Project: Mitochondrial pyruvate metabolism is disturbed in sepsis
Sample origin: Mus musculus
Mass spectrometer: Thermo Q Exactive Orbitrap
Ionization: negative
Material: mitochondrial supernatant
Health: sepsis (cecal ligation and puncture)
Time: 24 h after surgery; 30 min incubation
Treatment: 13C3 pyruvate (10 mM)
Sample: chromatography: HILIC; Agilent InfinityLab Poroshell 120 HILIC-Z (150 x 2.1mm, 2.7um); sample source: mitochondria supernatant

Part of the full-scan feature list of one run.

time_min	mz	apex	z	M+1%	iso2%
26.84	356.206	2.4e6	-	-	-
26.84	352.211	5.7e5	-	-	-
26.85	327.235	1.5e6	-	-	-
26.86	224.165	7.7e6	1	14	-
26.86	423.321	6.5e5	-	-	-
26.86	379.222	5.4e5	-	-	-
26.86	257.186	4.6e5	-	-	-
26.87	372.237	1.7e6	1	21	-
26.87	295.238	1.4e6	-	-	-
26.87	239.126	8.2e5	-	-	-
26.87	334.177	6.8e5	-	-	-
26.87	357.209	4.7e5	-	-	-
26.87	525.354	4.6e5	-	-	-
26.87	439.280	4.3e5	-	-	-
26.87	453.296	3.6e5	-	-	-
26.87	411.249	3.3e5	-	-	-
26.88	324.216	1.2e6	-	-	-
26.88	355.294	4.4e5	-	-	-
26.88	371.245	3.6e5	-	-	-
26.89	331.222	3.6e5	-	-	-
26.89	297.253	3.3e5	-	-	-
26.89	313.219	3.1e5	-	-	-
26.90	313.212	1.8e6	1	19	-
26.90	125.097	1.5e6	-	-	-
26.90	249.149	3.8e5	-	-	-
26.90	98.025	3.4e5	-	-	-
26.92	290.196	1.5e6	-	-	-
26.92	293.186	1.4e6	-	-	-
26.92	275.185	1.4e6	-	-	-
26.92	265.180	1.3e6	-	-	-
26.92	345.238	3.3e5	-	-	-
26.93	374.217	4.4e5	-	-	-
26.94	133.924	4.2e5	-	-	-
26.94	263.164	3.4e5	-	-	-
26.95	351.235	3.2e5	-	-	-
26.96	425.264	4.1e5	-	-	-
26.96	717.535	3.4e5	-	-	-
26.97	397.233	3.3e5	-	-	-
26.97	385.233	3.2e5	-	-	-
26.97	357.274	1.2e6	-	-	-
26.97	415.316	6.0e5	-	-	-
26.97	666.469	5.5e5	-	-	-
26.97	652.491	5.2e5	-	-	-
26.97	370.241	4.1e5	-	-	-
26.98	650.475	1.1e6	1	37	-
26.98	716.532	8.9e5	-	-	-
26.98	636.459	3.5e5	-	-	-
26.99	735.526	3.2e6	1	40	-
26.99	677.485	1.2e6	1	40	-
26.99	450.266	1.1e6	-	-	-
26.99	463.247	4.6e5	-	-	-
27.00	531.266	4.0e5	-	-	-
27.01	467.185	1.4e6	1	22	-
27.01	757.508	8.1e5	1	54	-
27.01	246.190	3.4e5	-	-	-
27.02	449.262	3.9e6	-	-	-
27.02	128.108	1.9e6	-	-	-
27.02	414.304	6.2e5	-	-	-
27.02	594.412	4.2e5	-	-	-
27.03	310.220	7.2e5	-	-	-
27.03	430.255	6.0e5	-	-	-
27.03	367.243	4.9e5	-	-	-
27.03	663.469	4.5e5	-	-	-
27.03	345.193	3.7e5	-	-	-
27.04	403.236	4.1e5	-	-	-
27.04	737.532	3.4e5	-	-	-
27.05	481.347	4.5e5	-	-	-
27.05	401.337	3.8e5	-	-	-
27.06	339.299	8.0e6	-	-	-
27.06	309.217	4.0e6	-	-	-
27.06	278.175	3.5e6	-	-	-
27.06	395.290	2.6e6	-	-	-
27.06	245.186	2.2e6	-	-	-
27.06	368.257	1.7e6	-	-	-
27.06	367.268	9.7e5	-	-	-
27.06	377.274	4.5e5	-	-	-
27.06	367.277	4.4e5	-	-	-
27.06	469.364	3.5e5	-	-	-
27.06	281.175	3.3e5	-	-	-
27.07	707.568	8.3e5	1	53	-
27.07	280.178	4.8e5	-	-	-
27.08	220.134	8.6e5	-	-	-
27.08	648.459	4.1e5	-	-	-
27.09	376.280	3.5e5	-	-	-
27.10	396.293	5.6e5	-	-	-
27.10	427.353	3.3e5	-	-	-
27.11	305.207	4.9e5	-	-	-
27.12	375.277	1.6e6	-	-	-
27.12	285.217	6.8e5	-	-	-
27.12	717.516	5.4e5	-	-	-
27.12	662.474	3.8e5	-	-	-
27.13	349.247	5.7e6	1	21	-
27.13	169.087	9.0e5	-	-	-
27.13	481.328	3.3e5	-	-	-
27.14	293.222	8.5e5	-	-	-
27.14	212.202	6.5e5	-	-	-
27.14	409.342	4.4e5	-	-	-
27.14	326.313	3.6e5	-	-	-
27.15	252.196	1.4e6	-	-	-
27.15	339.263	8.3e5	-	-	-
